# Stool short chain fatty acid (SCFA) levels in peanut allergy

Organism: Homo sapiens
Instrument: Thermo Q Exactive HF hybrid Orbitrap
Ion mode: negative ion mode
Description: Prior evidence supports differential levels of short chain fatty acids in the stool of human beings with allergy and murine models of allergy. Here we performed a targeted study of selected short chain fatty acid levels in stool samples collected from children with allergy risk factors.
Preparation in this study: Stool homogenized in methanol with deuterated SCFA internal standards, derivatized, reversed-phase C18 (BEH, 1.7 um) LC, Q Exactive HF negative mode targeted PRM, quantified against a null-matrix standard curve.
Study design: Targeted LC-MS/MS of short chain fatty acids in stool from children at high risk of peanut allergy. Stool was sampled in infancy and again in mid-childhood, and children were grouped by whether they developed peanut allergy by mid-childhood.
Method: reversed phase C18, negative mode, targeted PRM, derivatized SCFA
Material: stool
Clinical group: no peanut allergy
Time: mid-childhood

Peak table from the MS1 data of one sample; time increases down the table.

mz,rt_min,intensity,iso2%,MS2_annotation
215.009,4.02,3.9e5,-,
162.019,4.02,9.6e4,-,
171.019,4.02,3.1e4,-,
222.088,4.03,5.1e6,-,C10H12N3O3-
236.104,4.03,3.5e6,-,
208.072,4.03,2.3e6,-,
245.160,4.03,5.2e5,-,
239.123,4.03,4.9e5,-,
244.154,4.03,7.4e4,-,
223.085,4.03,5.4e4,-,
472.833,4.03,3.4e4,-,
213.104,4.04,6.6e5,-,
240.911,4.04,1.5e5,-,
336.859,4.04,1.4e5,-,
308.864,4.04,6.3e4,-,
336.081,4.04,6.2e4,-,
321.872,4.04,5.5e4,-,
350.097,4.04,4.5e4,-,
443.831,4.04,4.4e4,-,
404.846,4.04,4.3e4,-,
386.841,4.04,4.0e4,-,
290.872,4.04,3.7e4,-,
408.823,4.04,3.1e4,-,
201.905,4.04,2.9e4,-,
320.891,4.04,2.7e4,-,
294.034,4.04,2.6e4,-,
194.056,4.05,2.3e6,-,
180.041,4.05,1.7e6,-,
225.107,4.05,1.5e6,-,
197.075,4.05,7.8e5,-,
184.915,4.05,4.1e5,-,
290.854,4.05,2.9e5,-,
216.853,4.05,2.5e5,-,
215.868,4.05,1.7e5,-,
196.884,4.05,1.3e5,-,
375.843,4.05,1.3e5,-,
257.856,4.05,1.2e5,-,
358.841,4.05,1.2e5,-,
252.903,4.05,9.6e4,-,
256.846,4.05,9.3e4,-,
174.886,4.05,8.8e4,-,
294.830,4.05,7.2e4,-,
246.886,4.05,6.6e4,-,
217.853,4.05,6.2e4,-,
262.851,4.05,5.7e4,-,
185.915,4.05,5.4e4,-,
305.861,4.05,5.0e4,-,
406.847,4.05,4.9e4,-,
334.880,4.05,4.7e4,-,
268.094,4.05,4.4e4,-,
255.861,4.05,4.2e4,-,
233.856,4.05,3.9e4,-,
194.905,4.05,3.7e4,-,
280.825,4.05,3.5e4,-,
385.833,4.05,3.1e4,-,
388.842,4.05,3.0e4,-,
189.850,4.05,3.0e4,-,
236.877,4.05,2.9e4,-,
258.857,4.05,2.8e4,-,
288.859,4.05,2.7e4,-,
357.839,4.05,2.7e4,-,
325.844,4.05,2.6e4,-,
307.856,4.06,3.7e5,-,
261.851,4.06,3.5e5,-,
173.925,4.06,3.3e5,-,
212.910,4.06,1.4e5,-,
338.859,4.06,1.3e5,-,
241.913,4.06,1.3e5,-,
163.896,4.06,1.2e5,-,
329.838,4.06,1.0e5,-,
218.853,4.06,8.8e4,-,
264.859,4.06,6.8e4,-,
311.833,4.06,6.5e4,-,
307.875,4.06,5.6e4,-,
297.827,4.06,5.2e4,-,
332.847,4.06,5.0e4,-,
213.918,4.06,5.0e4,-,
187.941,4.06,5.0e4,-,
340.854,4.06,4.7e4,-,
231.884,4.06,4.6e4,-,
259.856,4.06,4.4e4,-,
165.893,4.06,4.1e4,-,
310.864,4.06,4.1e4,-,
220.849,4.06,3.5e4,-,
379.821,4.06,3.5e4,-,
455.787,4.06,3.0e4,-,
174.925,4.06,3.0e4,-,
257.908,4.06,3.0e4,-,
189.870,4.06,2.9e4,-,
397.826,4.06,2.8e4,-,
219.950,4.06,2.7e4,-,
203.936,4.06,1.5e5,-,
199.899,4.06,5.9e4,-,
282.110,4.06,4.7e4,-,
378.778,4.06,4.6e4,-,
187.873,4.06,4.4e4,-,
222.030,4.06,3.0e4,-,
192.928,4.07,1.2e6,38,
260.916,4.07,4.1e5,-,
309.856,4.07,2.1e5,-,
189.931,4.07,1.9e5,-,
262.912,4.07,1.7e5,-,
217.865,4.07,1.1e5,-,
355.862,4.07,9.3e4,-,
377.844,4.07,8.8e4,-,
311.852,4.07,8.5e4,-,
250.887,4.07,5.5e4,-,
342.855,4.07,5.4e4,-,
323.872,4.07,4.1e4,-,
379.839,4.07,3.7e4,-,
189.920,4.07,3.6e4,-,
366.870,4.07,3.5e4,-,
251.822,4.07,3.1e4,-,
224.092,4.07,2.9e4,-,
207.931,4.08,2.3e6,2,
352.854,4.08,4.7e5,-,
205.935,4.08,1.7e5,-,
236.929,4.08,1.4e5,-,
227.894,4.08,1.0e5,-,
196.921,4.08,7.3e4,-,
340.859,4.08,6.1e4,-,
257.919,4.08,5.0e4,-,
209.918,4.08,4.8e4,-,
358.820,4.08,4.5e4,-,
445.831,4.08,3.8e4,-,
306.859,4.08,3.5e4,-,
182.899,4.09,9.1e4,-,
208.931,4.09,5.9e4,-,
348.859,4.09,5.6e4,-,
357.857,4.09,3.8e4,-,
301.918,4.09,3.3e4,-,
190.888,4.09,3.1e4,-,
281.950,4.10,4.7e5,-,
197.902,4.10,1.8e5,-,
179.935,4.10,1.6e5,-,
328.904,4.10,1.3e5,-,
356.830,4.10,9.3e4,-,
253.955,4.10,9.1e4,-,
352.872,4.10,7.2e4,-,
350.858,4.10,6.7e4,-,
322.887,4.10,4.6e4,-,
416.847,4.10,4.6e4,-,
392.846,4.10,4.3e4,-,
488.829,4.10,4.1e4,-,
396.891,4.10,3.9e4,-,
283.913,4.10,3.9e4,-,
198.885,4.10,3.4e4,-,
184.894,4.10,3.2e4,-,
387.834,4.10,3.2e4,-,
282.950,4.10,3.0e4,-,
275.918,4.10,2.5e5,-,
239.903,4.10,1.5e5,-,
257.913,4.10,1.3e5,-,
324.859,4.10,1.0e5,-,
275.880,4.10,8.5e4,-,
236.926,4.10,7.6e4,-,
330.899,4.10,5.6e4,-,
424.818,4.10,5.1e4,-,
320.864,4.10,4.5e4,-,
293.885,4.10,4.2e4,-,
198.894,4.10,3.0e4,-,
299.828,4.10,2.9e4,-,
318.875,4.10,2.7e4,-,
278.853,4.11,2.9e4,-,
233.931,4.12,2.2e5,-,
420.841,4.12,1.3e5,-,
241.882,4.12,1.0e5,-,
265.890,4.12,6.0e4,-,
420.859,4.12,4.1e4,-,
235.926,4.12,3.3e6,-,
252.916,4.12,6.0e4,-,
286.908,4.12,3.4e4,-,
287.906,4.12,3.2e4,-,
314.850,4.12,2.9e4,-,
247.923,4.13,7.4e4,-,
325.901,4.13,4.1e4,-,
209.926,4.13,3.4e4,-,
331.932,4.13,1.1e5,-,
365.883,4.13,5.1e4,-,
303.913,4.13,4.7e5,-,
353.896,4.13,1.4e5,-,
241.892,4.13,1.1e5,-,
349.937,4.13,8.1e4,-,
335.891,4.13,7.2e4,-,
237.930,4.13,6.3e4,-,
342.825,4.13,4.8e4,-,
273.918,4.13,4.0e4,-,
321.942,4.13,2.7e4,-,
285.908,4.14,5.0e5,-,
225.897,4.14,3.2e5,-,
371.901,4.14,2.0e5,-,
309.879,4.14,4.9e4,-,
224.921,4.14,4.0e4,-,
157.862,4.14,2.7e4,-,
209.833,4.14,5.5e4,-,
291.865,4.15,2.9e4,-,
271.921,4.16,9.2e4,-,
307.890,4.16,2.9e4,-,
232.003,4.16,2.5e5,-,
215.009,4.16,1.2e5,-,
343.906,4.17,5.3e4,-,
343.867,4.17,3.4e4,-,
277.877,4.17,3.2e4,-,
205.839,4.18,1.6e5,-,
279.955,4.18,3.6e4,-,
207.836,4.18,1.5e5,-,
309.870,4.19,3.8e4,-,
361.872,4.19,3.5e4,-,
197.807,4.19,3.0e4,-,
233.946,4.19,4.4e4,-,
327.974,4.24,5.4e4,-,
399.920,4.24,3.5e4,-,
375.878,4.26,3.0e4,-,
421.883,4.27,5.1e4,-,
439.888,4.28,3.9e4,-,
157.011,4.49,8.7e4,-,
197.963,4.51,1.1e5,-,
215.009,4.53,9.8e4,-,
210.051,4.75,8.8e4,-,
229.987,4.81,3.5e4,-,
205.935,4.93,5.6e4,-,
215.009,4.99,5.9e4,-,
194.924,5.14,5.9e4,-,
263.078,5.19,9.1e5,1,
377.071,5.19,6.8e4,-,
331.066,5.20,8.6e4,-,
420.273,5.32,6.7e4,-,
268.113,5.38,5.0e4,-,
265.094,5.39,6.3e4,-,
379.087,5.39,2.7e4,-,
232.914,5.42,3.0e4,-,
320.958,5.48,3.8e4,69,
224.067,5.49,1.1e6,-,
287.063,5.49,3.4e4,-,
260.044,5.49,3.2e4,-,
338.061,5.49,2.2e5,-,
292.055,5.49,6.6e4,-,
243.037,5.54,3.5e4,-,
248.029,5.54,3.0e4,-,
215.009,5.55,5.7e4,-,
276.932,5.55,5.4e4,68,
216.018,5.55,3.2e4,34,
180.041,5.55,1.3e6,-,
294.034,5.55,1.8e5,-,
194.924,5.55,4.6e4,-,
194.924,5.62,4.6e4,-,
197.123,5.69,5.7e4,-,
194.009,5.70,4.7e4,-,
234.761,5.72,3.9e4,-,
197.124,5.73,3.2e5,-,
293.967,5.73,1.8e5,-,
194.104,5.73,1.6e5,-,
297.962,5.73,3.3e4,-,
153.052,5.74,6.7e4,-,
300.996,5.74,2.6e4,-,
234.056,5.75,1.7e5,-,
305.993,5.75,2.8e4,-,
235.049,5.75,6.3e5,-,
260.071,5.75,4.0e5,-,
295.964,5.75,1.2e5,-,
294.974,5.75,8.1e4,-,
296.972,5.75,5.5e4,-,
241.066,5.75,3.0e4,-,
198.072,5.76,4.6e5,-,
395.159,5.76,1.9e5,-,
265.063,5.76,1.6e5,-,
299.001,5.76,5.2e4,-,
431.136,5.76,5.0e4,-,
176.046,5.76,2.6e4,-,
243.081,5.76,5.4e5,-,
303.995,5.76,5.5e4,-,
287.108,5.76,5.1e4,-,
292.024,5.76,3.5e4,-,
197.811,5.76,3.1e4,-,
196.343,5.76,2.8e4,-,
311.069,5.76,2.4e6,1,
341.998,5.76,2.1e5,-,
295.043,5.76,6.9e4,-,
168.988,5.76,6.0e4,-,
212.881,5.76,4.7e4,-,
300.976,5.76,4.0e4,-,
295.982,5.76,3.5e4,-,
197.075,5.77,4.4e7,1,
194.057,5.77,3.2e7,1,
233.052,5.77,1.9e6,-,
308.050,5.77,1.6e6,-,
196.069,5.77,4.3e5,-,
392.140,5.77,2.0e5,-,
409.986,5.77,1.8e5,-,
262.044,5.77,1.5e5,-,
152.045,5.77,1.1e5,-,
295.053,5.77,9.9e4,-,
178.977,5.77,9.4e4,-,
151.050,5.77,7.1e4,-,
153.052,5.77,7.1e4,-,
292.034,5.77,6.7e4,-,
154.069,5.77,5.9e4,-,
232.764,5.77,4.7e4,-,
477.973,5.77,2.7e4,-,
312.066,5.77,2.7e4,-,
195.054,5.77,3.4e5,-,
240.062,5.77,3.0e5,-,
406.967,5.77,1.4e5,-,
178.025,5.77,8.6e4,-,
327.139,5.77,4.0e4,-,
305.003,5.77,3.1e4,-,
230.033,5.78,1.3e6,-,
232.030,5.78,4.2e5,-,
338.979,5.78,1.2e5,-,
389.122,5.78,8.2e4,-,
428.117,5.78,6.2e4,-,
291.956,5.78,5.9e4,-,
153.063,5.78,3.6e4,-,
260.005,5.78,3.4e4,-,
203.327,5.78,2.7e4,-,
290.948,5.78,1.4e5,53,
153.052,5.78,7.4e4,-,
230.766,5.78,4.4e4,-,
284.089,5.78,4.2e4,-,
330.094,5.79,3.7e4,-,
310.062,5.79,3.2e4,-,
197.812,5.79,2.7e4,-,
257.053,5.79,2.7e5,-,
231.037,5.79,1.2e5,-,
293.953,5.79,4.3e4,-,
197.125,5.80,1.3e5,-,
155.873,5.80,3.2e4,-,
254.917,5.81,2.9e4,-,
212.979,5.82,1.2e5,-,
454.257,5.82,3.5e4,-,
266.067,5.82,2.9e4,-,
212.882,5.82,2.9e4,-,
194.105,5.82,1.3e5,-,
220.061,5.82,4.3e4,-,
205.935,5.82,5.5e4,-,
171.065,5.82,3.3e4,-,
170.943,5.83,6.6e4,-,
305.064,5.88,3.4e4,-,
252.099,5.91,2.7e4,-,
197.922,5.95,3.2e4,-,
232.914,5.99,3.3e4,-,
266.078,6.11,8.2e4,-,
233.953,6.13,1.6e5,9,
154.014,6.16,5.6e4,-,
321.114,6.19,5.2e4,-,
419.012,6.20,4.1e4,75,
197.922,6.21,3.3e4,-,
257.068,6.25,4.0e4,-,
284.141,6.33,6.1e4,-,
398.134,6.33,2.6e4,-,
287.078,6.34,1.6e5,-,
401.071,6.34,6.2e4,-,
279.110,6.36,4.5e4,-,
197.962,6.45,1.3e5,-,
424.115,6.61,3.4e4,-,
432.236,6.68,3.8e4,-,
266.115,6.68,3.6e4,-,
386.231,6.68,2.8e4,-,
187.097,6.77,8.0e4,-,
292.130,6.77,4.7e4,-,
194.924,6.82,4.7e4,-,
206.057,6.86,1.9e5,-,
197.922,6.87,3.3e4,-,
226.978,6.89,1.4e5,-,
325.117,6.90,3.6e4,-,
250.078,6.90,3.3e4,-,
322.022,6.90,2.7e4,-,
309.995,6.91,2.5e5,-,
426.014,6.91,2.1e5,-,
315.029,6.91,6.2e4,-,
170.097,6.91,5.0e4,-,
212.280,6.91,4.4e4,-,
321.031,6.91,3.7e4,-,
153.052,6.91,3.5e4,-,
328.094,6.91,3.4e4,-,
327.097,6.91,2.9e6,1,
214.101,6.91,6.3e5,-,
276.100,6.91,6.0e5,-,
358.026,6.91,1.9e5,-,
311.081,6.91,1.1e5,-,
303.136,6.91,6.4e4,-,
320.023,6.91,6.1e4,-,
313.000,6.91,6.0e4,-,
347.998,6.91,3.9e4,-,
465.189,6.91,3.6e4,-,
317.024,6.91,2.8e4,-,
331.040,6.91,2.7e4,-,
213.103,6.92,6.1e7,1,
249.080,6.92,3.1e6,32,
259.109,6.92,7.4e5,-,
427.215,6.92,4.0e5,3,
281.091,6.92,2.5e5,-,
463.192,6.92,1.1e5,-,
311.003,6.92,9.9e4,-,
248.074,6.92,8.2e4,-,
311.071,6.92,6.7e4,-,
311.992,6.92,1.8e5,-,
343.167,6.92,3.8e4,-,
482.127,6.92,2.7e4,-,
277.103,6.93,6.2e4,-,
